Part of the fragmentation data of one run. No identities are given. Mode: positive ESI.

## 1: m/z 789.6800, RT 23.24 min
m/e | Height
:--- | :---
184.0632 | 100
185.0450 | 16
186.0988 | 3
770.7924 | 17
771.7996 | 8

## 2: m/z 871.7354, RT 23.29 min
m/e | Height
:--- | :---
481.5060 | 5
556.3878 | 5
569.9344 | 5
688.7408 | 85
689.6309 | 20
795.7305 | 7
810.0657 | 8
811.9311 | 35
812.6679 | 100
813.7599 | 92
828.6437 | 5
835.8258 | 10
841.3973 | 6
852.7158 | 5
853.8020 | 38
854.6437 | 11
855.7836 | 12
863.5061 | 7

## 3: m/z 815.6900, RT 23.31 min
m/e | Height
:--- | :---
184.0667 | 100
185.0819 | 26
186.0823 | 8
797.8161 | 26

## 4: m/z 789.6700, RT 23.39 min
m/e | Height
:--- | :---
184.0403 | 100
185.0688 | 22
186.0987 | 5
770.7996 | 11
771.8199 | 14

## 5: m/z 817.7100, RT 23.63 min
m/e | Height
:--- | :---
184.0563 | 100
185.0560 | 25
186.0645 | 9
757.7139 | 2
774.6772 | 1
788.7015 | 2
798.9130 | 1
799.7637 | 14

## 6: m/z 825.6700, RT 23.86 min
m/e | Height
:--- | :---
146.9819 | 7
620.6237 | 2
640.6001 | 8
641.6042 | 27
642.6072 | 75
764.5946 | 1
765.5969 | 24
766.5986 | 100
825.6744 | 24

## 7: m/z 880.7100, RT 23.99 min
m/e | Height
:--- | :---
184.0552 | 100
185.0140 | 22
186.0717 | 5
592.5216 | 1
593.6082 | 3
594.5306 | 2
696.7225 | 2
697.7331 | 1
819.9697 | 1
820.6652 | 7
821.7620 | 6
837.7258 | 2
862.0563 | 1
862.7502 | 1
880.7184 | 30

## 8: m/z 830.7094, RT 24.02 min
m/e | Height
:--- | :---
184.0321 | 26
185.0979 | 7
186.1259 | 2
650.7217 | 1
668.6835 | 100
669.6911 | 1
770.7272 | 2
771.5396 | 2
772.7228 | 2
786.8052 | 1
787.6772 | 4
812.7518 | 15
813.8248 | 3

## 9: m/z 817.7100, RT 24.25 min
m/e | Height
:--- | :---
184.0881 | 100
185.0694 | 25
186.0519 | 9
798.6885 | 2
799.8060 | 25

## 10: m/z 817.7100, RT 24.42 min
m/e | Height
:--- | :---
184.0416 | 100
185.0862 | 26
186.1059 | 10
693.8445 | 1
798.8754 | 1
799.8604 | 29

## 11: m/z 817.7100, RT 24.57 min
m/e | Height
:--- | :---
184.0582 | 100
185.0407 | 4
186.0634 | 1
757.7596 | 1
799.1404 | 1
799.8290 | 12

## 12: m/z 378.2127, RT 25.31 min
m/e | Height
:--- | :---
99.0892 | 7
101.0572 | 3
109.1247 | 2
111.0930 | 2
115.1058 | 4
157.0255 | 3
248.0562 | 4
290.2732 | 2
308.2610 | 2
318.1872 | 9
319.2463 | 6
332.3073 | 2
334.2800 | 3
336.2995 | 3
343.1687 | 3
360.1894 | 30
361.1593 | 10
378.2161 | 100

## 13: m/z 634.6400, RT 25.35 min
m/e | Height
:--- | :---
95.0854 | 1
109.1012 | 1
121.1015 | 1
252.2693 | 10
253.2727 | 13
254.2758 | 4
264.2691 | 78
265.2723 | 100
266.2768 | 28
282.2797 | 17
283.2831 | 25
284.2862 | 6
368.3895 | 10
369.3927 | 3
370.3957 | 2
615.6277 | 2
616.6385 | 19
634.6446 | 6

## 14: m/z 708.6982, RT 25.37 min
m/e | Height
:--- | :---
309.2205 | 5
409.3859 | 6
521.4771 | 5
523.5698 | 8
577.5110 | 5
578.2550 | 5
603.6684 | 6
620.4894 | 8
632.7631 | 64
648.4414 | 11
649.4822 | 8
650.6870 | 100
651.3384 | 13
662.6329 | 12
663.6038 | 51
673.5479 | 5
690.6987 | 65
691.5179 | 33

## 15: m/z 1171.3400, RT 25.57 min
m/e | Height
:--- | :---
499.5180 | 29
523.2559 | 29
655.4930 | 36
764.9785 | 34
813.4536 | 34
824.7988 | 64
827.7181 | 38
844.7852 | 31
928.4479 | 32
936.8913 | 44
979.8300 | 45
1022.8885 | 31
1040.0460 | 30
1086.8419 | 32
1112.3145 | 73
1138.0465 | 35
1153.0734 | 58
1154.1998 | 100

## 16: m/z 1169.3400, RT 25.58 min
m/e | Height
:--- | :---
736.9656 | 19
880.8609 | 31
951.7587 | 19
979.5565 | 23
993.7007 | 20
997.4842 | 40
1039.7797 | 19
1051.5419 | 25
1084.1632 | 47
1108.9475 | 69
1109.8901 | 27
1124.1780 | 29
1125.1250 | 24
1125.7278 | 45
1133.0411 | 21
1136.8020 | 31
1150.9030 | 82
1151.7771 | 100

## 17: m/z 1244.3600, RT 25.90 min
m/e | Height
:--- | :---
465.6678 | 32
595.4344 | 37
793.6796 | 32
893.6859 | 39
918.2498 | 35
966.1155 | 34
1011.0577 | 36
1015.7806 | 40
1037.7930 | 32
1086.0463 | 60
1146.8131 | 50
1159.7969 | 43
1170.2792 | 52
1201.9587 | 43
1207.2078 | 34
1226.1055 | 100
1227.0476 | 44
1235.5596 | 33

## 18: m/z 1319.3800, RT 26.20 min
m/e | Height
:--- | :---
772.5917 | 25
796.7418 | 24
803.7556 | 44
901.8430 | 53
949.0177 | 20
1039.1068 | 29
1123.7635 | 35
1144.0145 | 27
1157.7684 | 24
1215.2267 | 26
1234.6300 | 26
1258.4144 | 21
1260.4766 | 29
1262.4456 | 34
1275.4098 | 39
1283.3071 | 26
1301.5145 | 100
1302.2177 | 56

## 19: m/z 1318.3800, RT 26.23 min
m/e | Height
:--- | :---
657.4598 | 24
796.9820 | 34
874.8056 | 24
968.0908 | 32
1035.0428 | 30
1062.3905 | 41
1065.7046 | 30
1110.2240 | 23
1117.0557 | 26
1169.2239 | 40
1184.3491 | 23
1212.6782 | 29
1229.9366 | 23
1280.8304 | 32
1282.9244 | 26
1297.8036 | 45
1300.1295 | 100
1301.0347 | 84

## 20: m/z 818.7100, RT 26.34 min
m/e | Height
:--- | :---
519.4952 | 9
520.5069 | 11
521.5098 | 17
522.5193 | 18
523.4926 | 18
545.5071 | 7
546.5071 | 7
547.4850 | 9
572.5510 | 6
573.5365 | 10
574.5504 | 5
575.5424 | 8
600.5665 | 8
601.5505 | 13
603.5696 | 7
783.7137 | 14
801.0341 | 10
801.7828 | 100

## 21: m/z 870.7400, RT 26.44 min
m/e | Height
:--- | :---
570.6194 | 1
571.5635 | 5
572.5755 | 12
573.5597 | 14
574.5480 | 12
575.5534 | 12
576.6244 | 1
597.5353 | 4
598.5700 | 12
599.5575 | 14
600.5400 | 4
601.5739 | 4
834.6420 | 1
835.8036 | 7
852.2513 | 2
853.0558 | 19
853.8333 | 100

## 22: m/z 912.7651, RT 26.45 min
m/e | Height
:--- | :---
277.2584 | 2
575.6348 | 1
595.4449 | 1
597.5280 | 1
599.5624 | 3
601.5557 | 96
603.5630 | 18
613.4771 | 7
615.5190 | 4
729.6007 | 1
851.7560 | 1
852.7796 | 1
877.7480 | 13
894.3693 | 3
895.7544 | 100

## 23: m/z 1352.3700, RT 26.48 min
m/e | Height
:--- | :---
281.0393 | 32
282.0976 | 7
324.9350 | 10
341.0494 | 33
342.0142 | 12
343.0464 | 11
355.0781 | 91
356.0984 | 37
357.2001 | 21
369.2053 | 9
429.0824 | 100
430.0753 | 47
431.0495 | 27
503.1476 | 41
504.2201 | 21
505.2032 | 22
1334.9896 | 15
1335.7468 | 8

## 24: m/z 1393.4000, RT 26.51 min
m/e | Height
:--- | :---
841.9863 | 58
875.8817 | 53
902.6981 | 47
918.7938 | 33
935.8640 | 34
954.2146 | 33
1023.9534 | 100
1046.0504 | 67
1092.1288 | 57
1106.5225 | 54
1147.2206 | 41
1149.2124 | 67
1191.4777 | 33
1213.7084 | 78
1308.8878 | 36
1319.0642 | 30
1351.9712 | 32
1375.9030 | 86

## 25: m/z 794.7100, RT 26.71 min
m/e | Height
:--- | :---
493.5182 | 18
494.4943 | 45
495.5194 | 76
496.4964 | 100
497.4851 | 76
519.4986 | 19
520.4980 | 63
521.5219 | 68
522.5056 | 39
523.4899 | 39
547.5441 | 20
548.5607 | 59
549.5331 | 62
550.5510 | 20
551.5455 | 23
576.5516 | 49
577.5643 | 65
777.7648 | 43

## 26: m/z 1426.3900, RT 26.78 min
m/e | Height
:--- | :---
325.0724 | 26
341.0177 | 33
342.0705 | 13
342.9590 | 10
355.0497 | 88
356.0284 | 36
357.0945 | 14
359.0029 | 11
429.0662 | 100
430.1347 | 61
431.1595 | 28
503.1299 | 53
504.1605 | 40
505.0714 | 24
578.1987 | 9
1392.6960 | 9
1407.9888 | 8
1409.2981 | 13

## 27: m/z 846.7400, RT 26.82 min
m/e | Height
:--- | :---
545.5134 | 1
546.5630 | 5
547.5755 | 12
548.5704 | 25
549.5400 | 24
550.5517 | 3
551.5717 | 3
573.5828 | 4
574.5860 | 10
575.5941 | 12
599.6116 | 4
600.6149 | 15
601.5836 | 21
602.6262 | 2
603.6260 | 2
811.8496 | 7
828.9805 | 8
829.8336 | 100

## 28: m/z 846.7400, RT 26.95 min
m/e | Height
:--- | :---
546.5350 | 5
547.5302 | 9
548.5480 | 8
549.5460 | 24
550.5419 | 30
551.5600 | 33
572.5475 | 11
573.5344 | 20
574.5538 | 9
575.5562 | 16
576.5678 | 5
577.5486 | 5
600.6384 | 7
601.5983 | 10
603.5842 | 5
811.7769 | 15
829.0080 | 8
829.8134 | 100

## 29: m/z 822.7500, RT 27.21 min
m/e | Height
:--- | :---
521.5950 | 34
522.5259 | 94
523.5044 | 100
524.4825 | 10
525.5685 | 10
547.5001 | 16
548.5220 | 59
549.5375 | 98
550.5596 | 84
551.5271 | 93
575.5204 | 9
576.5576 | 38
577.5469 | 51
578.5793 | 17
579.5503 | 21
604.6188 | 11
605.6063 | 20
805.7529 | 73

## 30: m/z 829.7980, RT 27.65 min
m/e | Height
:--- | :---
95.0853 | 6
97.1011 | 2
109.1012 | 5
111.1170 | 2
121.1012 | 2
123.1168 | 3
135.1171 | 3
137.1325 | 1
149.1326 | 1
151.1482 | 1
207.2111 | 1
225.2216 | 10
254.2863 | 2
272.2967 | 8
299.2584 | 3
523.4726 | 44
570.5475 | 100

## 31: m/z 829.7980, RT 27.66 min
m/e | Height
:--- | :---
523.6313 | 49
524.5303 | 15
570.6777 | 100
571.4029 | 38
812.8377 | 7
813.8369 | 3

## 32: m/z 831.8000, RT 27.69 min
m/e | Height
:--- | :---
501.5294 | 2
519.5651 | 1
523.5245 | 13
524.5770 | 35
525.5477 | 33
549.6462 | 13
569.6664 | 1
570.7081 | 24
571.6618 | 83
572.6305 | 100
573.4427 | 1
575.5754 | 33
577.6373 | 8
603.6384 | 11
813.9371 | 9
814.9196 | 14

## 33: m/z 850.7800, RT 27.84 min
m/e | Height
:--- | :---
263.3072 | 1
313.3600 | 2
548.6514 | 2
549.5927 | 8
550.6204 | 25
551.6388 | 48
552.6251 | 66
553.6064 | 65
575.6750 | 22
576.6564 | 83
577.6147 | 100
578.6401 | 18
579.6482 | 16
603.7252 | 1
604.6653 | 4
605.6234 | 5
816.0004 | 4
833.9075 | 18

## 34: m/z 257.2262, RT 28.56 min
m/e | Height
:--- | :---
81.0991 | 8
95.1145 | 18
107.1392 | 5
109.1043 | 10
121.0958 | 24
123.1508 | 4
133.1162 | 9
135.1198 | 59
147.1300 | 61
149.1470 | 39
161.1733 | 86
163.1366 | 13
173.1592 | 9
175.1823 | 100
187.2025 | 22
189.2345 | 5
201.1819 | 49
215.1655 | 16

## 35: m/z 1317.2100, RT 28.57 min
m/e | Height
:--- | :---
543.0543 | 46
847.7799 | 23
995.1902 | 58
1013.7571 | 24
1060.1207 | 13
1228.1406 | 26
1241.7275 | 20
1255.3708 | 22
1260.9729 | 18
1263.3523 | 34
1264.3475 | 13
1268.1851 | 17
1271.6635 | 11
1279.3134 | 27
1282.1995 | 18
1296.2639 | 15
1299.3588 | 100
1300.3085 | 86

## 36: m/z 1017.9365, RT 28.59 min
m/e | Height
:--- | :---
233.2117 | 1
243.2120 | 2
257.2203 | 2
259.2190 | 2
273.2516 | 1
287.2524 | 2
367.3572 | 1
369.3557 | 100
493.4717 | 8
565.5370 | 7
635.6399 | 2
647.6144 | 27
649.5994 | 58
661.6363 | 3
687.7341 | 2
729.7047 | 5
737.7328 | 3
741.6348 | 2

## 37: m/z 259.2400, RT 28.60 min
m/e | Height
:--- | :---
95.1313 | 18
107.1163 | 10
109.1078 | 17
119.0746 | 16
121.0962 | 11
133.0969 | 39
135.0909 | 15
137.1518 | 7
147.1362 | 85
149.1311 | 33
161.1665 | 31
163.1762 | 31
175.1470 | 44
177.1611 | 22
189.1925 | 46
203.1753 | 100
217.1436 | 16
231.2231 | 16

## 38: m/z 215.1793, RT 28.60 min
m/e | Height
:--- | :---
105.1442 | 32
107.1378 | 21
111.1417 | 3
113.1319 | 2
119.0633 | 43
121.1124 | 47
123.1673 | 3
131.0981 | 15
133.0720 | 88
145.1181 | 60
147.1543 | 17
159.1308 | 100
173.1533 | 70
187.1614 | 87

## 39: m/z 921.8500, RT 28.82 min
m/e | Height
:--- | :---
577.5423 | 34
579.6166 | 27
603.6498 | 29
605.5974 | 62
620.9404 | 37
621.6782 | 24
622.7493 | 31
625.3577 | 34
639.6946 | 87
649.0377 | 24
665.6268 | 42
791.6633 | 32
836.9417 | 32
861.7826 | 47
863.5641 | 30
903.4719 | 25
904.0773 | 100
904.9520 | 71

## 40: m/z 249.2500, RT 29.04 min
m/e | Height
:--- | :---
118.1201 | 28
132.1082 | 100
189.2303 | 2
191.0979 | 1
203.2036 | 2
231.1867 | 9
232.1648 | 1

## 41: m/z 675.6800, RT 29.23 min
m/e | Height
:--- | :---
100.0780 | 7
114.0195 | 6
129.0906 | 7
162.1371 | 7
188.1028 | 7
213.2462 | 7
267.0490 | 7
305.2450 | 69
306.2487 | 100
307.2521 | 36
369.0741 | 8
369.3542 | 17
370.3539 | 23
371.3596 | 17
493.9290 | 7
498.5542 | 7
602.3461 | 7
611.4725 | 6

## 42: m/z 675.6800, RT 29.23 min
m/e | Height
:--- | :---
305.2259 | 79
306.2599 | 100
307.3459 | 50
369.3031 | 28
370.3501 | 4
371.4498 | 2
457.2133 | 2
504.2241 | 1
587.8687 | 2
601.2932 | 2
615.3882 | 1
617.4443 | 2
657.5752 | 6
658.5676 | 6

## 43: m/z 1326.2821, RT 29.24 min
m/e | Height
:--- | :---
397.2943 | 20
605.4754 | 27
821.6695 | 17
878.6927 | 20
967.0484 | 22
971.7996 | 37
1095.2292 | 25
1113.3956 | 18
1134.8356 | 25
1248.9607 | 25
1267.9827 | 31
1269.1370 | 86
1272.1425 | 18
1275.3491 | 21
1280.2761 | 100
1308.8062 | 31
1309.6652 | 44
1317.6866 | 23

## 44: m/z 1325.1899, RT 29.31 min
m/e | Height
:--- | :---
580.2655 | 7
673.7452 | 36
674.8276 | 100
825.4206 | 5
836.8389 | 5
856.6775 | 6
912.1099 | 8
1026.0188 | 7
1164.3728 | 9
1169.9858 | 12
1246.9912 | 9
1266.2845 | 5
1267.1200 | 7
1287.9280 | 10
1290.1223 | 5
1293.3671 | 10
1295.2152 | 31
1306.9960 | 16

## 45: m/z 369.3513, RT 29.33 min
m/e | Height
:--- | :---
135.1043 | 20
147.1215 | 17
149.1109 | 13
161.1283 | 24
175.1601 | 16
189.1820 | 17
203.1791 | 20
215.1720 | 14
217.2080 | 8
219.2375 | 11
229.1809 | 12
233.2357 | 26
243.2282 | 34
257.2205 | 22
259.2049 | 20
273.2729 | 16
287.2938 | 24
369.3554 | 100

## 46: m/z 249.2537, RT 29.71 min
m/e | Height
:--- | :---
118.1295 | 31
132.1458 | 100
189.0923 | 1
203.2309 | 2
207.1836 | 2
221.1738 | 1
231.1657 | 9

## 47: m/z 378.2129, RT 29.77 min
m/e | Height
:--- | :---
95.0860 | 30
97.0650 | 57
99.0439 | 72
101.0597 | 53
109.1015 | 39
113.0601 | 36
115.0747 | 30
123.0811 | 70
134.8452 | 30
141.0909 | 48
148.1566 | 28
158.8027 | 29
276.0928 | 30
331.2742 | 26
335.8335 | 100
359.2762 | 33
360.1907 | 35
360.2579 | 49

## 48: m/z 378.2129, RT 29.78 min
m/e | Height
:--- | :---
99.0298 | 18
101.0559 | 10
115.0896 | 12
123.0689 | 11
195.0966 | 8
199.1084 | 6
231.2290 | 6
248.1626 | 10
290.2476 | 7
318.3405 | 41
319.3487 | 19
320.0991 | 14
332.1758 | 10
334.2538 | 9
342.2530 | 7
343.1479 | 9
360.1924 | 100
361.2463 | 51

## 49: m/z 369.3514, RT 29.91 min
m/e | Height
:--- | :---
135.1237 | 9
147.1071 | 8
149.1666 | 7
161.1638 | 11
175.1489 | 6
189.1973 | 9
203.2197 | 9
219.2086 | 5
229.2567 | 5
233.2665 | 11
243.2353 | 16
257.2543 | 9
259.2934 | 7
273.3075 | 8
287.2547 | 9
309.1915 | 5
351.2554 | 9
369.3551 | 100

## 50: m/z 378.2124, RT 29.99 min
m/e | Height
:--- | :---
97.1161 | 13
99.0900 | 14
111.0695 | 10
113.1034 | 10
115.1319 | 18
157.1387 | 13
195.1609 | 12
248.2439 | 13
290.2453 | 12
293.0826 | 11
318.1960 | 41
319.2142 | 35
320.1661 | 26
334.3238 | 13
336.3705 | 10
343.1440 | 16
360.2520 | 100
361.2064 | 83

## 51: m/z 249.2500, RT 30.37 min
m/e | Height
:--- | :---
118.1246 | 32
132.1066 | 100
187.2128 | 1
189.1743 | 2
191.0544 | 1
203.2242 | 2
207.1558 | 1
213.1812 | 1
231.1869 | 11

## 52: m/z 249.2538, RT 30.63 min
m/e | Height
:--- | :---
118.1165 | 30
132.1153 | 100
189.1537 | 3
191.0980 | 2
203.2228 | 2
207.1372 | 2
221.2489 | 1
231.1593 | 11
232.1535 | 1

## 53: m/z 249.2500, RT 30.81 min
m/e | Height
:--- | :---
118.1301 | 27
132.1372 | 100
161.1224 | 1
175.1635 | 1
189.1657 | 2
191.2021 | 1
203.1745 | 2
207.1096 | 1
221.1714 | 1
231.1319 | 10

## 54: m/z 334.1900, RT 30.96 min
m/e | Height
:--- | :---
97.0435 | 24
101.1008 | 25
111.0361 | 13
115.1126 | 18
123.0419 | 14
169.0631 | 23
171.1398 | 22
179.1129 | 12
215.0275 | 80
271.0274 | 13
274.2387 | 47
276.1693 | 20
290.0686 | 12
298.2988 | 16
299.1223 | 26
306.3291 | 14
316.2224 | 100
317.2146 | 77

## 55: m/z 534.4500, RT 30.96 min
m/e | Height
:--- | :---
97.0646 | 3
133.0854 | 3
288.9093 | 14
300.9098 | 7
304.9033 | 9
306.9193 | 3
317.9126 | 7
322.9146 | 10
347.9226 | 27
348.9260 | 3
415.8579 | 22
416.8581 | 3
431.8562 | 4
433.8687 | 6
474.8717 | 100
475.8732 | 28
492.8825 | 22
493.8824 | 5

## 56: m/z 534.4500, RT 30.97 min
m/e | Height
:--- | :---
403.2474 | 7
415.8086 | 22
416.9680 | 10
439.1815 | 14
446.3993 | 11
447.3795 | 8
449.1260 | 15
450.0238 | 8
460.3543 | 7
474.0746 | 46
475.0960 | 28
476.1656 | 23
477.2697 | 15
498.4715 | 7
499.2646 | 26
516.4200 | 95
517.3226 | 100
525.6012 | 36

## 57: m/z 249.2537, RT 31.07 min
m/e | Height
:--- | :---
118.0951 | 31
132.0904 | 100
175.1951 | 1
189.1771 | 2
191.1831 | 2
203.2153 | 2
205.2180 | 1
207.1526 | 2
221.2342 | 1
231.1903 | 10

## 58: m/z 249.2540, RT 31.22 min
m/e | Height
:--- | :---
118.1353 | 33
132.1494 | 100
133.0452 | 1
189.1378 | 2
203.1318 | 2
205.1837 | 1
207.1864 | 2
221.1237 | 1
231.1580 | 9
232.2361 | 2

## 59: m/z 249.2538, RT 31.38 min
m/e | Height
:--- | :---
118.1291 | 32
132.1383 | 100
189.0895 | 2
203.1791 | 1
207.1523 | 1
221.1749 | 1
231.1591 | 10
232.1895 | 1

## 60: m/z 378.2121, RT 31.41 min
m/e | Height
:--- | :---
99.0441 | 100
113.0602 | 53
146.9608 | 50
214.1590 | 48
317.0997 | 46
324.9869 | 62
336.6971 | 50
346.7975 | 51
360.1816 | 93
360.2812 | 74

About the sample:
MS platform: LTQ Velos ETD
This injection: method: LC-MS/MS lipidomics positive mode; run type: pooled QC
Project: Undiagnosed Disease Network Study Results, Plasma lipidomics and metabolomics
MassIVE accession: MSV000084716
